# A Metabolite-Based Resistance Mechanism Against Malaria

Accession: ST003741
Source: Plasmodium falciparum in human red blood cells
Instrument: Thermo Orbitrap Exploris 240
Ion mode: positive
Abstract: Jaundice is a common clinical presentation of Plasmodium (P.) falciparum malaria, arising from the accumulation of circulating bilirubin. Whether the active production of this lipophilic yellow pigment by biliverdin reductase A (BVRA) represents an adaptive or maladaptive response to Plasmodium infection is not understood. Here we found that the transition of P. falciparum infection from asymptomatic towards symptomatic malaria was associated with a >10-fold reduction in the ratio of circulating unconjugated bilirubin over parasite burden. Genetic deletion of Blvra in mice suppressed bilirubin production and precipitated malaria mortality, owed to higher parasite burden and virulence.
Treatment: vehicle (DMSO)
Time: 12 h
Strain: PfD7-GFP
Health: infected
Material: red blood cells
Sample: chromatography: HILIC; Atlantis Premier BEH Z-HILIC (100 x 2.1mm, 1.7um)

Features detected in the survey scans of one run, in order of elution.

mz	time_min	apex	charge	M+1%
845.3280	16.21	1.2e5	-	-
890.3517	16.23	5.3e5	-	-
796.5266	16.23	3.1e5	-	-
888.3503	16.23	3.1e5	-	-
793.8920	16.23	2.7e5	-	-
888.5272	16.23	2.5e5	-	-
779.7000	16.23	2.3e5	-	-
756.6502	16.23	1.9e5	-	-
858.4488	16.23	1.7e5	-	-
844.0545	16.24	3.2e5	-	-
795.9998	16.24	2.8e5	-	-
836.3307	16.24	2.3e5	-	-
755.0982	16.24	2.1e5	-	-
888.8206	16.24	1.8e5	-	-
813.3732	16.24	1.8e5	-	-
756.7511	16.24	1.7e5	-	-
890.2925	16.26	2.9e5	-	-
721.5256	16.26	2.6e5	-	-
889.4689	16.26	2.5e5	-	-
887.5258	16.26	2.4e5	-	-
755.0483	16.26	1.9e5	-	-
800.0486	16.27	5.3e5	-	-
886.4070	16.27	2.7e5	-	-
839.9973	16.27	2.0e5	-	-
795.9490	16.27	2.0e5	-	-
896.6447	16.27	2.0e5	-	-
887.8794	16.27	1.9e5	-	-
836.4389	16.27	1.5e5	-	-
131.1176	16.27	1.3e5	-	-
840.6104	16.29	5.5e5	-	-
889.9395	16.29	5.4e5	-	-
838.2744	16.29	3.8e5	-	-
838.2196	16.29	3.8e5	-	-
723.3832	16.29	3.1e5	-	-
688.5021	16.29	2.7e5	-	-
893.5285	16.29	2.1e5	-	-
802.2075	16.29	2.1e5	-	-
793.7879	16.29	2.0e5	-	-
845.8295	16.29	1.9e5	-	-
800.5232	16.29	1.9e5	-	-
759.7522	16.29	1.8e5	-	-
888.4672	16.29	1.7e5	-	-
803.3653	16.29	1.4e5	-	-
60.0442	16.29	1.3e5	-	-
759.2006	16.30	5.3e5	-	-
721.1439	16.30	5.1e5	3	86
889.6449	16.30	5.0e5	-	-
888.2323	16.30	4.5e5	-	-
850.4481	16.30	4.5e5	-	-
797.8415	16.30	3.7e5	1	73
794.8935	16.30	3.4e5	-	-
887.4084	16.30	3.3e5	-	-
88.5679	16.30	2.5e5	-	-
887.8209	16.30	2.3e5	-	-
892.4104	16.30	2.2e5	-	-
801.1537	16.30	2.2e5	-	-
793.3142	16.30	2.2e5	-	-
758.8995	16.30	1.8e5	-	-
886.2324	16.30	1.8e5	-	-
793.7331	16.30	1.7e5	-	-
801.4167	16.30	1.6e5	-	-
850.6693	16.30	1.5e5	-	-
779.3355	16.30	1.4e5	-	-
115.1227	16.30	1.4e5	-	-
757.7015	16.32	3.1e5	-	-
839.6093	16.32	3.0e5	2	101
894.3490	16.32	2.4e5	-	-
721.5732	16.32	2.3e5	-	-
889.1149	16.32	2.2e5	-	-
756.2496	16.32	2.2e5	-	-
839.8881	16.32	2.1e5	-	-
846.9414	16.33	3.8e5	-	-
799.8916	16.33	3.5e5	-	-
896.2894	16.33	3.1e5	-	-
795.3673	16.33	2.9e5	-	-
850.1695	16.35	3.8e5	-	-
184.9852	16.35	3.3e5	-	-
759.1498	16.35	3.1e5	-	-
843.1088	16.35	2.9e5	-	-
758.4004	16.35	2.6e5	-	-
838.4411	16.35	2.5e5	-	-
889.0565	16.35	2.1e5	-	-
805.4757	16.35	1.7e5	-	-
895.4639	16.35	1.4e5	-	-
796.4735	16.36	5.4e5	-	-
840.6656	16.36	5.2e5	-	-
794.0500	16.36	3.7e5	-	-
896.4673	16.36	2.2e5	-	-
794.5245	16.36	2.2e5	-	-
801.3136	16.36	1.8e5	-	-
835.7731	16.36	1.7e5	-	-
893.0568	16.38	5.1e5	-	-
844.6066	16.38	4.3e5	-	-
857.6695	16.38	2.8e5	2	83
885.6864	16.38	2.8e5	-	-
893.9359	16.38	2.8e5	-	-
843.2201	16.38	2.8e5	-	-
894.2898	16.38	2.6e5	-	-
88.5738	16.38	2.3e5	-	-
757.7515	16.38	2.0e5	-	-
801.2592	16.38	1.5e5	-	-
88.5855	16.38	1.3e5	-	-
721.1913	16.39	5.0e5	-	-
837.4420	16.39	2.8e5	-	-
887.1739	16.39	2.7e5	-	-
805.4233	16.39	2.6e5	-	-
723.0967	16.39	2.2e5	-	-
889.4111	16.39	2.1e5	-	-
759.9482	16.39	2.0e5	-	-
887.0546	16.39	1.7e5	-	-
688.4553	16.39	1.7e5	-	-
756.4492	16.41	5.0e5	2	60
888.2919	16.41	4.7e5	-	-
805.5289	16.41	3.8e5	-	-
885.6317	16.41	3.7e5	-	-
799.9964	16.41	3.6e5	-	-
794.6825	16.41	3.6e5	-	-
756.6002	16.41	3.3e5	-	-
799.8395	16.41	3.0e5	-	-
758.1005	16.41	2.7e5	-	-
839.2223	16.41	2.7e5	-	-
795.1044	16.41	2.7e5	-	-
813.1097	16.41	2.5e5	-	-
887.6428	16.41	2.4e5	-	-
845.6620	16.41	2.2e5	-	-
795.5783	16.41	2.1e5	-	-
88.5504	16.41	1.8e5	-	-
801.6303	16.41	1.6e5	-	-
74.0599	16.41	1.4e5	-	-
840.8878	16.43	5.2e5	1	86
756.4996	16.43	3.8e5	2	109
88.5796	16.43	1.9e5	-	-
758.0495	16.43	1.9e5	-	-
838.4979	16.43	1.8e5	-	-
845.7763	16.43	1.6e5	-	-
760.3991	16.43	1.4e5	-	-
838.2222	16.44	3.2e5	3	93
802.4729	16.44	2.7e5	-	-
893.7015	16.44	2.7e5	-	-
760.1981	16.44	2.7e5	-	-
885.5203	16.44	2.6e5	-	-
896.5842	16.44	2.6e5	-	-
797.6833	16.44	2.6e5	-	-
886.4659	16.44	2.4e5	-	-
800.7866	16.44	2.2e5	-	-
802.5255	16.44	1.8e5	-	-
858.0585	16.44	1.6e5	-	-
858.1150	16.44	1.3e5	-	-
840.8326	16.46	3.0e5	-	-
839.4433	16.46	3.0e5	3	116
268.1036	16.46	2.2e5	-	-
796.6322	16.46	2.1e5	-	-
846.5517	16.46	2.0e5	-	-
836.1641	16.46	1.8e5	-	-
888.5266	16.46	1.4e5	-	-
835.4409	16.46	1.4e5	-	-
895.3480	16.46	1.4e5	-	-
305.3026	16.46	1.2e5	-	-
796.3686	16.47	4.7e5	-	-
794.9988	16.47	3.6e5	-	-
805.5815	16.47	3.2e5	-	-
891.3535	16.47	3.1e5	-	-
795.4203	16.47	2.5e5	-	-
754.9995	16.47	2.3e5	-	-
882.5207	16.47	2.1e5	-	-
887.5849	16.47	2.0e5	-	-
837.9399	16.49	5.0e5	-	-
850.5035	16.49	3.4e5	-	-
892.8800	16.49	3.1e5	-	-
721.0486	16.49	2.7e5	-	-
882.3531	16.49	1.6e5	-	-
838.6657	16.50	4.7e5	-	-
723.4306	16.50	3.7e5	-	-
803.2084	16.50	2.7e5	-	-
885.4634	16.50	2.3e5	-	-
754.9006	16.50	2.3e5	-	-
888.4109	16.50	1.9e5	-	-
893.7600	16.50	1.6e5	-	-
838.0528	16.52	3.8e5	-	-
839.7215	16.52	3.6e5	-	-
837.3306	16.52	3.4e5	-	-
887.4663	16.52	3.1e5	-	-
760.3489	16.52	2.2e5	-	-
836.3867	16.52	1.6e5	-	-
838.6082	16.53	2.6e5	3	192
188.1277	16.53	1.4e5	-	-
795.4724	16.55	2.7e5	-	-
799.8925	16.55	2.0e5	-	-
805.8976	16.55	1.9e5	-	-
843.2204	16.56	2.7e5	-	-
888.8211	16.56	2.4e5	-	-
721.4306	16.58	5.1e5	-	-
839.8313	16.58	2.6e5	-	-
892.7036	16.58	1.6e5	-	-
847.2202	16.58	1.6e5	-	-
797.5806	16.59	5.1e5	-	-
844.3291	16.59	4.8e5	3	84
797.9467	16.59	4.8e5	1	67
794.6309	16.59	4.1e5	-	-
886.4087	16.59	3.5e5	-	-
